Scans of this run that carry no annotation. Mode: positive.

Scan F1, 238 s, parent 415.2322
107.0858 15
125.0961 100
135.0804 8
143.1068 5
153.0909 8
171.1013 26
189.1119 40
227.1275 30
415.2332 7

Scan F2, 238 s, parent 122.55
100.0250 9
105.0338 33
116.9662 100
117.9663 43

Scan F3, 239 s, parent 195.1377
105.0702 21
107.0858 100
117.0700 31
121.0652 22
121.1012 59
131.0855 38
133.1012 55
135.0803 20
135.1167 94
149.1324 96
159.1167 80
177.1272 55
177.1634 46
195.1377 92

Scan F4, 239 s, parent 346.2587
109.1015 19
123.0806 29
125.0963 30
139.1117 23
141.0909 40
153.0910 14
157.1223 26
163.1118 28
175.1115 17
189.1119 20
193.1222 66
211.1328 89
275.2000 29
293.2107 100

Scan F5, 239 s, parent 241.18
107.0858 74
121.1012 16
125.0962 100
135.1170 5
139.1115 6
143.1066 19
163.1116 4
181.1219 6
181.1587 4
194.9432 7
195.1379 5
217.9594 6
223.1689 7

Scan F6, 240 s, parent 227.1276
107.0858 12
109.1014 12
111.0806 4
121.1016 3
123.0804 4
125.0962 50
135.0804 7
151.1117 6
153.0911 5
171.1015 10
189.1120 29
209.1174 5
209.1531 5
227.1275 100

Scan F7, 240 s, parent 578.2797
117.0701 19
121.0653 12
129.0701 8
131.0855 19
143.0854 92
147.0801 11
155.0853 14
157.1007 15
159.1167 34
183.1166 34
201.1272 100
219.1378 9
261.1482 16
321.1698 10

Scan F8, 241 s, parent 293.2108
107.0858 12
109.1013 9
119.0856 11
121.1013 9
145.1012 9
149.0959 13
151.1116 60
159.1167 10
163.1116 19
165.1273 12
177.1274 12
223.1323 14
275.2001 21
293.2104 100

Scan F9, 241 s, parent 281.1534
107.0494 65
117.0700 29
123.0441 18
133.0648 70
145.0647 7
147.0803 21
187.1116 17
197.0596 14
199.0752 19
211.0751 100
213.0908 23
225.0908 29
239.1064 17
281.1508 39

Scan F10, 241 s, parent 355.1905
109.1014 12
187.0753 7
189.0908 6
205.0857 29
229.0860 6
233.0799 6
239.1433 5
253.1217 4
267.1377 21
271.1324 4
285.1477 6
309.1843 27
337.1792 49
355.1897 100

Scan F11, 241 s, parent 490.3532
255.2101 10
273.2209 25
383.2940 27
412.3204 24
430.3311 100
472.3413 10
490.3523 28

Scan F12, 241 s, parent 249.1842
105.0702 26
107.0858 35
119.0856 28
121.1012 30
133.1013 34
137.0963 24
145.1011 28
147.1166 24
161.0961 100
163.1119 29
189.1637 27
231.1381 26
231.1739 23
249.1847 57

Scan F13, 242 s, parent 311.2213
107.0858 20
109.1014 34
125.0962 31
133.1011 16
137.0961 16
139.1116 40
149.0962 15
151.1118 38
155.1064 21
163.1115 34
177.1272 18
195.1383 15
275.2000 41
293.2106 100

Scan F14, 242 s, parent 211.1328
105.0701 25
107.0858 13
111.0806 20
119.0857 36
121.1013 16
129.0699 20
131.0855 25
133.1012 26
147.1167 38
149.0958 19
157.1010 47
175.1117 49
193.1222 100
211.1326 43

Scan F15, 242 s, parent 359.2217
109.1014 11
149.0595 7
163.0387 7
165.0545 8
177.0547 8
181.0493 10
201.0909 21
219.1014 89
237.1118 26
240.2318 10
259.1326 8
267.1376 17
285.1479 11
341.2108 100

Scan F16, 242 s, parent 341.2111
105.0338 3
107.0857 2
109.1013 3
149.0597 11
201.0910 2
219.1017 2
225.0919 2
225.1272 2
237.1112 2
239.1430 6
267.1376 17
285.1481 3
323.2004 4
341.2107 100

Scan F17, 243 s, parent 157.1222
101.0600 5
111.0807 9
111.1170 11
115.1118 5
121.1013 47
139.0754 7
139.1116 100
157.1222 81

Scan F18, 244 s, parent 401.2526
107.0857 61
109.1015 23
111.0805 39
119.0858 22
121.1014 59
123.0807 25
125.0963 100
139.1117 75
149.0958 22
153.0910 23
175.0966 28
189.1119 36
203.1275 43
291.1957 22

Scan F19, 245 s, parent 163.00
105.0338 32
116.9664 15
139.9821 100

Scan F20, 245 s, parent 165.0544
121.0285 44
141.9781 14
165.0545 100

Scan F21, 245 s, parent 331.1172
105.0337 11
121.0285 38
149.0596 70
165.0545 100

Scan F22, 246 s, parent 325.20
107.0858 45
109.0649 35
123.0806 45
125.0962 38
135.0805 47
137.0961 42
149.0962 39
163.1115 53
179.1066 49
261.1846 61
271.1692 42
289.1797 100
307.1901 88
325.1985 90

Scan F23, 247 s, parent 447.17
105.0338 14
125.0960 5
139.1116 4
149.0233 36
149.0596 100
189.1120 5
193.0858 6
203.1273 6
227.1272 5
241.1431 6

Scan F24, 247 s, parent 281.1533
107.0493 57
117.0699 25
123.0443 20
133.0647 67
145.0647 9
147.0803 19
187.1114 17
197.0591 16
199.0747 15
211.0752 100
213.0907 23
225.0905 32
239.1058 20
281.1526 43

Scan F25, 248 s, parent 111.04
106.1425 100

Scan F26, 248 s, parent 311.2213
109.1014 54
125.0961 31
133.1012 40
137.0961 30
139.1117 54
141.0907 30
149.0959 29
151.1115 40
155.1065 41
163.1117 37
177.1273 35
179.1065 42
275.2002 97
293.2107 100

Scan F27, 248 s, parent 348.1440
105.0338 6
121.0285 21
149.0597 75
165.0546 100

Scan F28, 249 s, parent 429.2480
107.0858 24
121.1013 62
125.0962 100
135.0805 11
139.1117 95
149.0961 14
153.0908 12
171.1015 18
185.1172 9
189.1120 53
203.1275 55
227.1278 27
241.1431 24
411.2382 10

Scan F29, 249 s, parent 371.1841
107.0859 9
109.1014 20
119.0854 6
121.1010 8
125.0962 8
135.1165 5
185.0599 6
203.0701 89
231.0652 7
241.0856 8
249.0754 100
285.0098 15
353.1741 5
371.1819 6

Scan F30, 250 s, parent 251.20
107.0859 45
109.1014 83
119.0858 26
121.1014 61
123.1167 29
133.1012 51
135.1167 48
145.1006 27
147.1169 50
165.1274 26
193.1588 31
215.1789 41
233.1901 44
251.2002 100

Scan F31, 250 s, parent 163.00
105.0338 14
116.9663 19
139.9820 100

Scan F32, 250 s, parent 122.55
100.0247 11
105.0340 21
116.9663 100
117.9660 37
118.0354 5

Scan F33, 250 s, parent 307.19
105.0703 15
107.0857 19
109.0650 15
121.0650 18
123.0805 24
135.0804 18
137.0961 17
149.0958 16
173.0959 19
191.1066 32
261.1843 23
271.1684 22
289.1792 73
307.1874 100

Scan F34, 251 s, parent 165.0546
121.0285 48
141.9782 15
165.0545 100

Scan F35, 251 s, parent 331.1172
105.0338 16
121.0285 23
149.0596 89
165.0545 100

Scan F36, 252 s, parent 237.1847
105.0702 14
107.0858 27
109.0651 24
109.1014 23
121.1013 19
123.1168 15
125.0962 12
127.1118 69
133.1011 43
145.1011 25
151.1116 100
155.1065 21
159.1166 13
237.1849 12

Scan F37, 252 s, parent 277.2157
105.0702 15
107.0858 44
109.1015 21
119.0856 20
121.1013 47
133.1012 23
135.1168 58
137.0960 11
147.1167 22
149.1324 35
159.1167 12
161.1320 12
259.2052 16
277.2156 100

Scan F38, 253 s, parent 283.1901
107.0493 100
107.0858 76
109.1014 41
119.0857 24
121.1013 62
123.0806 28
125.0960 80
135.1167 28
139.1115 37
149.0958 31
151.1117 25
163.1116 22
247.1691 33
265.1790 31

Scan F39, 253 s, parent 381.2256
107.0859 13
109.0651 11
109.1015 15
119.0856 15
123.0804 15
125.0960 12
127.1118 10
151.0750 11
163.1120 10
209.1166 10
267.1197 10
345.2044 11
363.2152 11
381.2247 100

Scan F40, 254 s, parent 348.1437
105.0337 11
121.0285 10
149.0596 100
165.0545 100

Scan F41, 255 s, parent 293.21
105.0701 19
107.0858 29
119.0856 20
133.1009 21
137.0595 20
145.1010 23
147.1167 21
149.0959 37
151.1116 40
163.1114 26
177.1273 21
257.1895 29
275.2001 100
293.2104 77

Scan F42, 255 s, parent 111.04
105.3260 100

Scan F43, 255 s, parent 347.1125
105.0338 34
137.0232 43
149.0596 100
181.0493 92

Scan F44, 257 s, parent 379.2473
107.0859 20
109.1013 18
121.1016 29
123.0805 16
125.0597 16
125.0960 24
145.1009 20
147.1171 21
149.0957 19
151.1117 21
163.1115 19
191.1068 17
209.1169 90
379.2466 100

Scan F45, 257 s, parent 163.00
105.0338 18
116.9664 21
139.9821 100

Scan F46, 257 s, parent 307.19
107.0859 16
109.1014 14
123.0807 10
125.0961 12
135.0804 12
163.0752 43
171.1017 12
191.1064 23
205.1222 100
243.1740 12
261.1847 18
271.1687 10
289.1796 53
307.1877 30

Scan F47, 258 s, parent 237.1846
105.0702 18
107.0858 37
109.0651 24
109.1015 26
121.1013 21
123.1168 15
125.0964 14
127.1118 64
133.1011 42
145.1011 26
151.1116 100
155.1067 23
179.1065 16
201.1636 13

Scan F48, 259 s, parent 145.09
103.9558 11
104.0089 6
121.9663 66
122.0193 100

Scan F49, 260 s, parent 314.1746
121.1013 6
125.0598 6
125.0960 12
126.0992 8
150.0632 5
211.0753 10
223.0750 10
237.0908 33
261.1268 5
261.1848 6
278.2188 8
279.1375 56
279.1956 7
297.1480 100

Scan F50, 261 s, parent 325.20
107.0859 37
109.1014 32
119.0856 27
123.0806 29
125.0963 29
135.0806 25
137.0960 30
163.1115 32
191.1065 100
207.1018 25
209.1168 76
261.1844 47
289.1797 79
307.1897 29

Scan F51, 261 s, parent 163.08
105.0338 28
116.9664 21
139.9821 100

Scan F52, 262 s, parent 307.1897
107.0857 19
109.1013 14
119.0856 15
125.0961 22
135.0803 23
159.0803 38
163.0750 14
191.1063 26
233.1533 16
243.1739 16
261.1851 15
271.1691 30
289.1795 86
307.1879 100

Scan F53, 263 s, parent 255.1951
107.0858 100
109.1014 79
111.0806 29
121.1013 71
125.0962 69
135.1166 47
141.0907 47
153.0913 37
181.0856 39
189.1114 31
195.1376 34
201.1633 34
209.1893 36
237.1844 72

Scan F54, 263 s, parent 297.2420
107.0858 50
109.1014 100
121.1013 72
123.1169 57
125.0960 32
133.1011 34
135.1167 57
137.1324 37
147.1166 35
149.1324 35
237.0905 36
243.2105 29
261.2208 44
279.2311 86

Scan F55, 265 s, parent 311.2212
107.0857 43
109.1014 53
119.0856 25
121.1012 38
125.0961 58
133.1011 23
137.0960 22
139.1116 29
149.0959 29
151.1117 23
155.1064 28
163.1115 32
275.2000 100
293.2105 84

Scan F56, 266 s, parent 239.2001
105.0337 13
107.0857 12
109.1014 44
119.0856 11
121.1013 15
123.0806 21
123.1168 21
133.1012 17
137.1323 11
147.1167 17
163.0754 10
203.1792 27
211.2054 100
221.1895 14

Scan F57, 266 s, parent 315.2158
107.0857 37
109.1014 67
113.0962 29
121.1012 100
123.1169 32
125.0961 27
133.1010 24
135.1166 41
139.1116 45
149.0961 25
205.1949 37
233.1897 57
251.2001 66
279.1951 39

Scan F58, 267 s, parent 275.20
105.0702 24
107.0494 17
107.0858 20
109.1015 25
119.0856 21
121.1013 13
133.1012 31
145.1011 14
147.1166 30
149.0959 27
159.1166 16
211.2054 25
257.1895 19
275.2001 100

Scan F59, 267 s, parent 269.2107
107.0858 38
109.1014 45
121.1013 34
127.1118 100
131.0853 14
133.1011 14
135.0805 19
135.1167 19
149.0959 28
149.1323 18
159.1167 18
215.1790 19
233.1896 58
251.2005 27

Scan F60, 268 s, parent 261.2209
107.0857 10
121.1013 15
133.1011 10
135.1167 15
145.1011 11
147.1165 14
149.1325 11
159.1166 9
161.1322 15
163.1115 43
175.1479 12
177.1272 10
243.2104 42
261.2209 100

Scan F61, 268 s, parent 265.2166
107.0858 24
109.1014 76
121.1014 25
123.1169 100
131.0854 14
133.1007 17
135.1166 28
137.1323 21
145.1012 14
149.1323 21
173.1322 27
177.1268 15
247.2053 17
265.2156 89

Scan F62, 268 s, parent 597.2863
125.0961 3
180.1015 12
183.0629 4
189.1121 3
197.0782 20
211.0938 20
213.1118 8
227.1274 9
353.2291 3
409.1822 38
423.1979 42
437.2137 11
579.3552 4
597.2869 100

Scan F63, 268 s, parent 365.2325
107.0858 36
109.1015 48
119.0857 32
125.0963 32
137.0959 87
145.1008 34
163.1116 70
165.0908 58
179.1065 41
180.9894 36
207.1377 86
245.1891 31
291.1948 52
365.2306 100

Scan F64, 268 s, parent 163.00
105.0338 43
116.9663 19
139.9820 100

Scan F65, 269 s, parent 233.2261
107.0858 24
109.1014 28
119.0855 6
121.1013 95
123.1172 10
135.1167 100
137.1321 13
149.0123 9
149.1323 35
151.1482 19
163.1479 8
191.1797 8
215.1792 8
233.2262 79

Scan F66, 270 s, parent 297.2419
107.0858 66
109.1015 80
111.0807 30
121.1013 100
123.1169 33
127.1118 56
135.1168 83
137.1325 29
149.1323 82
163.1113 33
233.2265 47
243.2102 38
261.2213 54
279.2316 40

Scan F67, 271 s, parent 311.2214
107.0858 45
109.1014 83
119.0858 37
121.1013 42
133.1010 49
135.1165 38
137.0960 63
139.0753 46
155.1065 50
163.1114 43
181.1222 59
265.2155 37
275.2001 100
293.2103 80

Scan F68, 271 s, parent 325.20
107.0494 30
107.0857 21
109.1014 36
119.0857 24
125.0962 26
137.0959 35
149.0958 26
151.0752 67
163.1115 24
179.1066 65
193.1221 100
261.1848 23
289.1798 51
325.1978 47

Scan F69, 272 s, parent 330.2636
107.0858 21
119.0855 13
125.0962 89
133.1011 17
135.1167 14
151.1116 42
161.1324 33
163.1116 19
171.1015 31
179.1427 26
189.1120 96
259.2052 15
266.2193 18
277.2158 100

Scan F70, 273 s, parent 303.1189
109.1014 5
116.9664 17
125.0960 5
183.0129 20
197.0287 5
209.0288 4
211.0440 5
257.0859 100
280.1021 33
303.1201 31

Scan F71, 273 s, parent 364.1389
105.0338 54
149.0596 100
181.0493 37

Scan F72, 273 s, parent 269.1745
107.0857 91
109.1013 68
121.1013 100
123.1169 41
133.1012 51
135.1168 84
149.1324 91
159.1167 76
165.1276 51
177.1274 36
197.0122 36
205.1952 54
233.1891 34
269.1737 54

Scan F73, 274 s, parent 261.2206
109.1014 11
121.1013 27
131.0855 11
133.1012 20
135.1167 20
145.1011 13
147.1168 14
149.0959 51
159.1169 11
161.1323 30
163.1117 15
173.1324 12
243.2104 50
261.2209 100

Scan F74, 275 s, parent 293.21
107.0858 37
109.1014 28
121.1013 30
133.1012 28
137.0960 50
145.1010 29
149.0959 43
151.1116 86
163.1116 52
177.1270 28
223.1326 40
247.2049 29
275.2000 79
293.2103 100

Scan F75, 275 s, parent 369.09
105.0338 15
109.1014 5
149.0596 38
217.0469 100

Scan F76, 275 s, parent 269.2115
107.0858 51
109.1014 37
121.1012 66
123.1169 53
133.1012 33
135.0805 66
135.1167 45
141.1272 100
149.1325 31
159.1165 35
197.0119 41
215.1794 58
233.1897 42
251.2005 69

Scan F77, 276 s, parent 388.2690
105.0337 77
107.0859 21
111.0809 29
121.1012 16
125.0962 22
149.0596 100
153.0908 21
161.0592 42
163.0756 16
205.0863 23
261.1847 14
279.1949 54
293.2109 14
353.2315 52

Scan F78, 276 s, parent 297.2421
107.0857 51
109.1014 61
121.1012 100
123.1169 38
135.1167 75
137.1323 23
147.1167 46
149.0960 22
149.1322 32
163.1115 22
233.2261 39
243.2106 33
261.2208 38
279.2311 49

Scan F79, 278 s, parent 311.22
107.0858 35
109.1014 40
121.1012 41
123.0805 29
125.0961 28
127.1118 45
133.1013 27
147.1169 33
149.0960 38
229.1947 44
247.2053 50
265.2158 31
275.2002 91
293.2105 100

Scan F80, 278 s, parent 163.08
105.0337 100
116.9663 15
139.9819 92

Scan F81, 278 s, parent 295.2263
105.0701 32
107.0858 57
109.1013 49
119.0857 39
121.1012 56
125.0961 55
133.1011 40
135.1168 39
147.1166 33
151.1116 40
161.1323 31
221.1170 35
259.2054 31
277.2157 100

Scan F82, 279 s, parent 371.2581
133.1012 8
145.1010 30
147.1166 85
159.1166 8
161.1323 10
165.1272 13
197.1322 9
199.1479 13
211.1478 11
213.1635 11
307.2414 25
325.2520 100
335.2363 16
353.2466 20

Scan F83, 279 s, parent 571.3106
111.0806 20
125.0962 88
139.0753 32
153.0909 48
157.0859 27
171.1013 27
175.0964 35
189.1119 100
213.1117 36
227.1275 81
245.1377 31
365.1950 21
383.2056 29
397.2224 19

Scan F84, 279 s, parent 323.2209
107.0858 29
109.1014 30
119.0857 26
121.1013 32
125.0961 39
137.0960 37
153.1271 37
161.1323 26
207.1378 100
259.2052 32
277.2157 44
287.2003 29
305.2107 31
323.2196 54

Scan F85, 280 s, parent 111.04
111.0443 100
111.0805 92
111.0921 18

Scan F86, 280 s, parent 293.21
105.0702 28
107.0858 36
109.1015 30
119.0857 30
121.1013 31
133.1011 38
149.0960 65
151.1116 89
163.1116 38
165.1275 29
177.1269 31
247.2047 38
275.2003 77
293.2104 100

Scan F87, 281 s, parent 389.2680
145.1010 16
147.1166 40
161.1323 7
165.1273 10
199.1480 7
213.1637 7
259.0339 9
277.0440 10
307.2415 19
325.2521 100
333.1070 19
335.2362 15
353.2469 24
371.2573 16

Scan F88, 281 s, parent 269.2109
107.0858 44
109.1014 46
113.0599 62
121.1013 100
123.1169 47
135.1167 37
149.0957 32
167.1063 30
205.1948 29
209.1900 30
215.1788 37
223.2056 29
233.1899 35
251.2001 45

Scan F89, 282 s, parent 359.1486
105.0338 55
121.0285 80
163.0751 78
179.0700 100

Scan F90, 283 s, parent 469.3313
107.0858 29
109.1014 27
119.0856 29
121.1013 43
135.1167 52
149.1323 35
163.1478 32
189.1635 100
191.1792 37
203.1791 33
259.1323 28
303.1590 26
423.3278 26
451.3206 27

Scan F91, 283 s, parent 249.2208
105.0701 15
107.0858 38
109.1014 100
119.0857 16
121.1013 56
123.1169 31
133.1011 21
135.1168 92
147.1166 21
149.1324 69
161.1322 17
175.1479 17
231.2102 35
249.2210 97

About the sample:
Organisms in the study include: Homo sapiens, Felis catus
Acquired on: qExactive
This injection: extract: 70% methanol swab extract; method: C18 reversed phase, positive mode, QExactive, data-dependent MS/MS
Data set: Fermentation Festival Samples GNPS
MassIVE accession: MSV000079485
